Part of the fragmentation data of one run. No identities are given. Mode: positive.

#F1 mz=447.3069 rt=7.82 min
115.9693/23,
177.1246/19,
288.1819/21,
299.0194/19,
313.3017/18,
320.2426/21,
355.2576/18,
361.2746/29,
362.2818/30,
383.2558/91,
384.2490/21,
385.2640/37,
386.2805/30,
400.2447/25,
415.2349/37,
415.2838/198,
416.2855/82,
447.3062/999

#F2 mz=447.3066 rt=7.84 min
117.0672/60,
147.1153/54,
149.0950/56,
174.0640/56,
178.1262/62,
185.9055/52,
197.0916/49,
209.0056/52,
228.0327/66,
295.2047/51,
319.8131/51,
357.1890/57,
361.0248/60,
383.2729/62,
415.2329/66,
415.2816/470,
416.2817/93,
447.3113/999

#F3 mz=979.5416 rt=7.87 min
267.2063/7,
331.2236/13,
332.2280/12,
347.0959/8,
359.2566/11,
360.2592/9,
405.1384/15,
515.2637/12,
543.2915/7,
677.3133/106,
678.3206/36,
679.3214/8,
705.3462/84,
706.3470/36,
707.3516/8,
817.4866/22,
818.4977/11,
979.5405/999

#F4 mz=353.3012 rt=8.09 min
97.0449/66,
97.0654/62,
98.0457/55,
101.0410/90,
103.0512/58,
105.0498/69,
117.0593/64,
124.1161/78,
131.0874/71,
147.0774/75,
149.0982/113,
161.1301/67,
231.1201/55,
313.2847/65,
353.3012/999

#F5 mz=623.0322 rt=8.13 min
269.9358/68,
289.9429/125,
290.9250/63,
331.9514/205,
351.9567/100,
353.9537/78,
393.9672/255,
413.9721/162,
415.9647/94,
455.9806/260,
457.9747/64,
475.9885/259,
477.9837/400,
478.9823/74,
540.0012/999,
541.0027/129,
558.0121/340,
623.0284/822

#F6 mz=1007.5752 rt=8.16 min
129.0703/13,
145.0469/7,
201.1640/16,
286.2275/7,
333.2379/7,
347.0915/8,
359.2568/27,
360.2661/28,
365.1038/12,
679.3408/14,
705.2366/9,
705.3445/168,
706.3514/79,
707.3489/15,
731.3708/10,
845.5279/35,
846.5417/18,
1007.5771/999

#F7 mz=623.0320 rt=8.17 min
289.9409/83,
291.9320/63,
329.9546/57,
331.9518/126,
351.9599/98,
373.9630/73,
393.9639/215,
413.9729/152,
415.9681/141,
455.9848/174,
457.9810/76,
475.9901/221,
477.9878/381,
478.9895/78,
540.0025/999,
541.0088/92,
558.0126/253,
623.0325/916

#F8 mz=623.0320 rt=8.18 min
287.9457/48,
289.9405/66,
290.9265/51,
331.9481/113,
351.9539/75,
353.9503/50,
393.9662/194,
413.9742/172,
415.9693/137,
455.9788/159,
457.9797/65,
475.9898/212,
477.9840/314,
540.0016/999,
541.0021/115,
558.0102/301,
559.0163/59,
623.0292/955

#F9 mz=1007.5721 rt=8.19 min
121.1001/43,
123.1184/32,
159.0859/32,
176.0637/31,
188.1512/31,
199.1018/33,
222.0948/30,
333.2425/40,
334.2376/32,
386.2562/46,
426.7368/33,
679.3407/96,
705.3425/64,
731.3561/76,
732.3546/33,
845.5112/30,
846.5127/46,
1007.5696/999

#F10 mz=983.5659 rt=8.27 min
335.2676/202,
336.2603/123,
519.3042/82,
679.3093/91,
681.3580/999,
682.3272/159,
683.3646/84,
705.3428/362,
706.3382/202,
707.3397/107,
821.5326/148,
822.5426/114,
979.5306/181,
979.6007/84,
980.5349/181,
980.5846/168,
981.5288/318,
981.5871/422

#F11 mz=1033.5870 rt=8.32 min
147.1205/13,
161.1267/14,
359.2572/15,
360.2620/15,
385.2705/31,
386.2696/22,
405.1413/13,
569.3137/11,
705.2524/10,
705.3408/75,
706.3314/23,
707.3457/12,
731.3561/139,
732.3580/65,
793.4445/10,
871.5377/22,
872.5165/10,
1033.5874/999

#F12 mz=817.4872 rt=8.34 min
117.0688/9,
133.0996/8,
184.0752/8,
185.0376/10,
243.0807/42,
331.2184/11,
359.2504/10,
360.2574/10,
493.2563/7,
515.2536/265,
516.1934/8,
516.2574/78,
517.2543/9,
543.2838/185,
544.2886/65,
545.3004/12,
655.4266/7,
817.4767/999

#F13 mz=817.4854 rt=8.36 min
119.0870/5,
131.0871/7,
161.1303/7,
184.0714/6,
185.0441/6,
201.1629/7,
203.0500/7,
243.0829/32,
331.2245/8,
359.2539/11,
515.1983/12,
515.2608/245,
516.2641/71,
517.2679/15,
543.2913/178,
544.2968/61,
545.2980/7,
817.4872/999

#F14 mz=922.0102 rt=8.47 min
124.0387/58,
124.0834/182,
126.0561/59,
126.0703/62,
128.0676/64,
150.1345/150,
282.2127/55,
294.0195/64,
324.9943/69,
327.1360/131,
344.0153/60,
353.1546/62,
369.1388/68,
403.1590/60,
409.2419/79,
439.2020/56,
565.9741/72,
922.0233/999

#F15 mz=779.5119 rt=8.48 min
105.0693/55,
109.0989/63,
119.0840/61,
121.1041/71,
131.0831/97,
141.0672/102,
143.0851/65,
147.1145/184,
157.0998/83,
159.1140/57,
161.1317/112,
175.1470/87,
181.1008/83,
184.0718/999,
197.1276/60,
201.1340/63,
201.1627/107,
333.2417/94

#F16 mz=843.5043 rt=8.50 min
104.1100/14,
121.1035/12,
161.1313/15,
183.1130/10,
184.0719/28,
243.0856/53,
351.2305/14,
385.2714/12,
515.1770/12,
515.2580/315,
516.2642/121,
517.2731/25,
569.2468/11,
569.3093/223,
570.3120/68,
796.5776/11,
814.5889/16,
843.5018/999

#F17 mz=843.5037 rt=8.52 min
97.0279/49,
104.1080/75,
105.0684/42,
132.1018/64,
184.0722/346,
243.0818/73,
244.0895/40,
331.2224/51,
360.2627/47,
515.1669/47,
515.2596/429,
516.2686/115,
569.3130/204,
570.3316/72,
814.5941/83,
815.5792/44,
828.6026/41,
843.5009/999

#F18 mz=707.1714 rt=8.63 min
167.0525/35,
223.0615/55,
225.0414/50,
285.0060/43,
286.0012/34,
287.0121/39,
299.0607/47,
300.0637/46,
301.0587/41,
355.0691/46,
356.0711/69,
357.0674/81,
358.0603/36,
359.0308/32,
360.0309/67,
361.0207/62,
374.0906/33,
707.1696/999

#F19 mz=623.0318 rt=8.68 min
287.9461/56,
289.9424/86,
290.9267/59,
331.9525/151,
351.9604/89,
353.9539/71,
393.9686/288,
413.9757/190,
415.9726/158,
455.9868/226,
457.9841/53,
475.9908/232,
477.9870/385,
540.0051/999,
541.0057/135,
558.0161/349,
559.0186/62,
623.0298/805

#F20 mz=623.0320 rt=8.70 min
287.9446/55,
289.9404/74,
291.9364/62,
331.9532/123,
333.9490/53,
351.9616/97,
393.9706/259,
413.9760/159,
415.9712/176,
455.9865/220,
457.9848/65,
475.9945/244,
477.9892/468,
540.0063/999,
541.0060/125,
558.0143/295,
559.0212/53,
623.0316/876

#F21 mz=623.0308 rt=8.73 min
269.9355/49,
287.9449/51,
289.9404/71,
291.9367/50,
331.9496/104,
351.9577/84,
353.9521/64,
393.9694/253,
413.9768/156,
415.9699/128,
455.9860/237,
457.9814/80,
475.9912/204,
477.9878/439,
540.0052/999,
541.0056/118,
558.0142/345,
623.0313/779

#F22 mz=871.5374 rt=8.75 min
95.0838/61,
101.0230/77,
104.1077/65,
125.0198/61,
184.0688/97,
185.9907/61,
243.2284/61,
258.8897/61,
259.0894/68,
284.8084/78,
359.2576/85,
367.0152/66,
393.1803/84,
441.3078/67,
569.3183/130,
570.3068/70,
703.4870/87,
871.5322/999

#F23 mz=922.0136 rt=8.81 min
95.0571/48,
190.9076/49,
193.1583/47,
280.1200/51,
298.8900/49,
325.1002/51,
365.9638/55,
398.0966/49,
525.3794/51,
565.9594/57,
709.4830/57,
789.9954/97,
922.0099/999

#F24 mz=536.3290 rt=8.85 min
147.1175/58,
252.9887/34,
253.0395/988,
254.0417/133,
271.0551/62,
282.2759/103,
309.0385/35,
309.0993/869,
310.0960/127,
327.1056/93,
365.1599/999,
366.1680/227,
367.1724/44,
383.1647/33,
421.2202/112,
422.2295/34,
497.2731/34,
499.2673/46

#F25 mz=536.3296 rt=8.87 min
123.1160/31,
147.1179/107,
161.1316/61,
177.0108/37,
253.0406/999,
254.0464/97,
271.0503/71,
281.2946/46,
282.2774/255,
283.2845/51,
309.1034/836,
310.1037/134,
327.1065/34,
365.1654/824,
366.1688/125,
421.2320/92,
497.2720/36,
499.2711/48

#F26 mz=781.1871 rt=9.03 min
167.0544/72,
184.0744/261,
223.0629/95,
225.0454/48,
285.0045/125,
287.0116/54,
299.0606/122,
300.0564/96,
301.0600/82,
355.0673/125,
356.0710/168,
357.0660/187,
359.0271/144,
359.0613/57,
360.0281/62,
361.0252/104,
373.0787/54,
781.1869/999

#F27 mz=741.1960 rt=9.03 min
147.0656/90,
149.0443/103,
167.0538/466,
221.0872/90,
225.0395/205,
239.0929/371,
240.0959/146,
281.0507/282,
285.0070/324,
299.0602/999,
300.0650/271,
301.0578/151,
344.9813/87,
345.9709/117,
355.0672/112,
359.0255/452,
415.0477/216,
416.0437/113

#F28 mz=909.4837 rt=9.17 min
161.1354/62,
248.0851/63,
249.0031/73,
263.1563/65,
284.8195/74,
325.2133/70,
359.2491/83,
381.2458/63,
399.2493/516,
400.2560/135,
607.2649/72,
625.2795/154,
681.4973/105,
683.3859/98,
683.4664/999,
684.3951/73,
684.4722/661,
685.4573/125

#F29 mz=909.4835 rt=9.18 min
104.1107/62,
115.0404/65,
135.1190/75,
247.1689/62,
249.0071/73,
325.2101/69,
359.2546/70,
381.2419/102,
399.2420/117,
400.2467/98,
507.2239/60,
625.2791/96,
626.2790/83,
683.3906/98,
683.4615/999,
684.4716/429,
685.4478/97,
909.4936/93

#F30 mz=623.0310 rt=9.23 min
269.9356/68,
289.9417/96,
311.9479/73,
331.9515/107,
351.9578/90,
373.9619/69,
393.9698/255,
395.9633/55,
413.9757/235,
415.9717/151,
455.9856/215,
457.9838/65,
475.9917/212,
477.9873/401,
540.0049/999,
541.0089/149,
558.0175/338,
623.0309/842

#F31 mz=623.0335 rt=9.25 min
269.9343/74,
290.9252/61,
291.9396/64,
329.9599/58,
331.9539/134,
351.9617/91,
353.9535/71,
393.9735/183,
413.9734/146,
415.9734/193,
455.9902/286,
457.9845/70,
475.9975/275,
477.9921/423,
540.0085/999,
541.0112/129,
558.0215/337,
623.0364/829

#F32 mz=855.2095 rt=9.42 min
225.0345/67,
285.0078/129,
286.0065/81,
287.0031/77,
299.0621/112,
300.0589/76,
304.0229/82,
355.0724/358,
356.0718/216,
357.0676/172,
359.0296/168,
360.0266/160,
361.0262/107,
371.0999/57,
373.0747/57,
429.0653/56,
430.0886/87,
855.2147/999

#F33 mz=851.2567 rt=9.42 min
223.0657/398,
225.0467/154,
281.0509/114,
285.0121/371,
297.0808/145,
299.0597/513,
355.0679/999,
356.0691/305,
357.0655/174,
358.0595/109,
359.0253/291,
360.0331/118,
361.0219/107,
371.1029/294,
372.1003/101,
373.0854/144,
429.0900/280,
430.0959/116

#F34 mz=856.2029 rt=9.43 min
190.9014/278,
285.0070/129,
286.0084/114,
287.0118/108,
299.0550/134,
301.0547/244,
355.0669/254,
356.0672/198,
357.0698/170,
359.0304/185,
361.0277/185,
372.1021/112,
373.0791/112,
417.0438/111,
429.0848/107,
431.1028/187,
854.0338/107,
856.2118/999

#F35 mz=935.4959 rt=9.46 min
133.0583/86,
180.9429/57,
190.9011/109,
319.1465/62,
320.2598/60,
325.2067/72,
351.2243/117,
360.2700/102,
361.0613/62,
386.2761/60,
399.2401/139,
400.2466/57,
425.2580/442,
527.2877/88,
652.2725/67,
709.4778/999,
710.4818/465,
711.4915/99

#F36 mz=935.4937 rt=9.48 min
207.0977/70,
208.9132/86,
223.1335/79,
321.1862/77,
351.2332/91,
381.2449/123,
399.2414/129,
400.2540/91,
425.2575/243,
426.2791/104,
433.0096/90,
507.8065/75,
625.2501/136,
709.4741/999,
710.4803/274,
711.4854/78,
717.4744/71,
935.4943/73

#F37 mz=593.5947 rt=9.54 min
152.0149/49,
164.1419/29,
192.9014/32,
211.2089/29,
219.0027/32,
307.1468/34,
309.3201/166,
310.3086/999,
311.3141/288,
327.3365/238,
328.3372/104,
330.1966/35,
338.3484/43,
361.9343/31

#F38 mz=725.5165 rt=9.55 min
101.0289/52,
162.9961/66,
203.0555/71,
211.2041/62,
213.9946/40,
223.0946/37,
230.0697/54,
239.0228/42,
313.2866/62,
469.2818/176,
470.2815/52,
471.2726/39,
496.2755/66,
497.2975/93,
497.3434/60,
558.4882/206,
685.4324/81,
725.5209/999

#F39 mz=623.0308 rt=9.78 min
125.9889/74,
274.9309/72,
287.9470/93,
289.9426/80,
291.9382/107,
331.9536/219,
393.9711/217,
413.9761/186,
415.9672/130,
455.9471/73,
455.9931/227,
457.9916/104,
475.9981/243,
477.9896/559,
540.0080/999,
540.9929/82,
558.0160/340,
623.0380/865

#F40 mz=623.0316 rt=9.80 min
267.9418/80,
289.9441/115,
290.9219/127,
309.9531/79,
331.9525/160,
351.9550/154,
353.9544/80,
393.9675/338,
395.9643/90,
413.9774/211,
415.9716/256,
455.9869/301,
475.9940/373,
477.9888/379,
540.0062/999,
541.0096/155,
558.0190/302,
623.0311/827

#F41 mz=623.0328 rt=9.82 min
204.9723/72,
274.9372/65,
287.9462/63,
289.9491/92,
290.9250/78,
329.9610/77,
331.9526/137,
351.9642/98,
393.9717/215,
413.9738/94,
415.9703/92,
455.9879/206,
475.9894/206,
477.9900/345,
540.0063/999,
540.9904/107,
558.0173/293,
623.0346/598

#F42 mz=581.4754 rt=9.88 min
138.9017/52,
146.0822/70,
157.1060/48,
177.0732/49,
180.0730/64,
184.0762/40,
189.1315/40,
197.0815/49,
212.1477/40,
251.0962/40,
282.2740/88,
300.3077/44,
389.1243/43,
459.1004/50,
581.4702/999

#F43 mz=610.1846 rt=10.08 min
147.0532/112,
167.0529/321,
225.0422/172,
239.0928/909,
240.0923/173,
267.0092/142,
281.0541/131,
285.0101/636,
287.0053/158,
299.0597/849,
300.0556/197,
355.0687/999,
356.0689/382,
357.0634/190,
359.0251/135,
373.0713/143,
400.9863/145,
418.9936/155

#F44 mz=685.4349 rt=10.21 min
123.0403/40,
134.9987/30,
158.9663/31,
169.9899/36,
180.8652/38,
205.0463/39,
216.9259/84,
240.0653/28,
262.0566/32,
279.1914/30,
283.0504/32,
374.2017/35,
375.2218/30,
381.2863/30,
412.0874/29,
484.3027/29,
543.0157/29,
685.4310/999

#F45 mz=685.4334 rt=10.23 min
226.9520/6,
685.4338/999

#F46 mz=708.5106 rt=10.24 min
383.1302/20,
439.2027/168,
440.2053/35,
495.2635/966,
496.2671/336,
497.2734/27,
521.6446/14,
551.2184/26,
551.3268/999,
552.3278/335,
553.3320/62,
607.3246/47,
607.3873/792,
608.3958/350,
609.3979/100,
663.4506/409,
664.4566/209,
665.4610/29

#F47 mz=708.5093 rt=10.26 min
363.1665/14,
383.1401/32,
384.1450/16,
439.2036/199,
440.2058/51,
441.2056/14,
495.2624/999,
496.2671/280,
497.2726/41,
551.3256/910,
552.3290/379,
553.3293/49,
607.3885/663,
608.3936/290,
609.3963/50,
663.4503/364,
664.4504/190,
665.4560/43

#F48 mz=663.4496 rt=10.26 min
175.0292/48,
204.9762/33,
222.1537/34,
271.9870/32,
307.1024/49,
363.1758/56,
383.1389/60,
384.1437/58,
439.1996/301,
440.1980/74,
495.2642/999,
496.2692/355,
551.3309/405,
552.3314/168,
607.3869/140,
608.4075/54,
622.0265/42,
663.4502/34

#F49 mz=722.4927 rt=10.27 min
107.9676/19,
117.9617/18,
172.9718/20,
175.0363/20,
283.0522/19,
439.2141/57,
440.2016/24,
495.2626/302,
496.2646/130,
551.3252/215,
552.3249/72,
607.3843/144,
608.3870/62,
663.4583/62,
664.4526/47,
685.3342/32,
685.4313/999,
686.4513/39

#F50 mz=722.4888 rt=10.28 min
132.9842/137,
137.0487/61,
195.0671/61,
222.9559/70,
226.9525/104,
313.0151/100,
329.1282/68,
439.2018/111,
495.2507/168,
496.2693/212,
551.3222/287,
552.3291/119,
553.3315/81,
607.3939/217,
663.4561/80,
664.4536/64,
665.4895/70,
685.4356/999

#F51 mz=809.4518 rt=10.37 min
132.9897/45,
160.8842/53,
219.1063/47,
270.9854/61,
272.2995/45,
291.0047/46,
301.8560/47,
313.2819/46,
358.0600/45,
461.3623/51,
535.4221/49,
535.4468/70,
553.2172/140,
554.2032/60,
555.2216/51,
583.2465/253,
584.2462/72,
809.4588/999

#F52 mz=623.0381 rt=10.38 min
175.0333/103,
209.0872/169,
246.9329/134,
267.9306/118,
289.9327/126,
333.9448/146,
352.8975/111,
373.9672/111,
393.9727/204,
413.9763/199,
414.9729/107,
415.9820/165,
455.9991/212,
476.0032/244,
477.9937/394,
540.0132/999,
558.0069/169,
623.0346/784

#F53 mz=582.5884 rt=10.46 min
156.8797/14,
157.0233/13,
209.0832/15,
254.2648/13,
281.2964/210,
282.2115/22,
282.2784/999,
283.2818/140,
284.2780/15,
299.3059/300,
300.3002/80,
300.3416/24,
310.3199/25,
345.2474/15,
371.0960/14,
525.2814/17,
537.5472/54,
538.5445/20

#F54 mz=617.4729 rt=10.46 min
137.1023/43,
156.9874/50,
177.0849/44,
187.0289/45,
190.9072/47,
209.0783/45,
234.9116/57,
306.9205/45,
315.1891/59,
382.2993/45,
414.9946/52,
540.0000/52,
559.4164/61,
559.5187/999,
560.5187/215,
560.6423/49,
561.5033/54,
615.5806/97

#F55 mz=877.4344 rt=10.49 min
174.9438/84,
184.0620/120,
188.9960/65,
193.0799/68,
215.1231/89,
336.3055/67,
349.2007/64,
382.3158/67,
393.1566/67,
516.9442/71,
553.1514/74,
553.2040/79,
559.5293/78,
583.2443/79,
809.4341/999,
810.4266/356,
811.4252/89,
877.4433/113

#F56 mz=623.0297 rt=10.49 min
184.8932/157,
226.9457/134,
287.9445/192,
289.9492/184,
311.9433/168,
351.9574/118,
393.9616/597,
395.9551/217,
413.9755/268,
415.9632/136,
455.9250/128,
455.9773/359,
475.9953/363,
477.9935/508,
539.9993/663,
541.0007/204,
558.0153/366,
623.0315/999

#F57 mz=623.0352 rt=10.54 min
226.9506/322,
269.9380/194,
309.9330/170,
331.9526/239,
332.9536/176,
351.9612/332,
413.9825/241,
415.9756/512,
455.9842/338,
475.9953/208,
477.9867/439,
478.9872/239,
540.0058/999,
541.0154/182,
558.0149/465,
558.0474/350,
559.0109/172,
559.5098/176

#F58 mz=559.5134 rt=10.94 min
104.0134/74,
157.0214/56,
158.9618/85,
161.0199/54,
162.0530/88,
170.0349/70,
187.0783/53,
209.0835/56,
218.9170/61,
237.1100/54,
262.9719/54,
309.1219/55,
315.2033/53,
343.1096/77,
347.2570/53,
429.0884/58,
434.9946/56,
559.5134/999

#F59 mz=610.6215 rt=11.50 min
132.9873/42,
205.0395/48,
281.2652/115,
281.2938/109,
282.2263/65,
282.2772/999,
283.2817/118,
299.3042/167,
300.3065/63,
309.3206/210,
310.3104/602,
311.3102/261,
323.0755/39,
327.3329/379,
328.3228/51,
543.0114/42,
565.5547/42,
566.5669/38

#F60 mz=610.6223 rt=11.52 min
132.9897/72,
144.0982/41,
196.0725/51,
200.9609/53,
270.0345/47,
281.2938/246,
282.2220/58,
282.2786/999,
283.2787/286,
299.3031/301,
300.3022/48,
309.3292/209,
310.3087/661,
311.3101/174,
327.3366/398,
328.3407/80,
565.5624/126,
566.5555/58

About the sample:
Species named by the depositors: Coral
MS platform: Q Exactive
Study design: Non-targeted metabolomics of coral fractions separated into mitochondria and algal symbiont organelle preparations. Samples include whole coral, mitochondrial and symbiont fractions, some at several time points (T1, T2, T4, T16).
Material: whole coral
Study: Coral Organelles
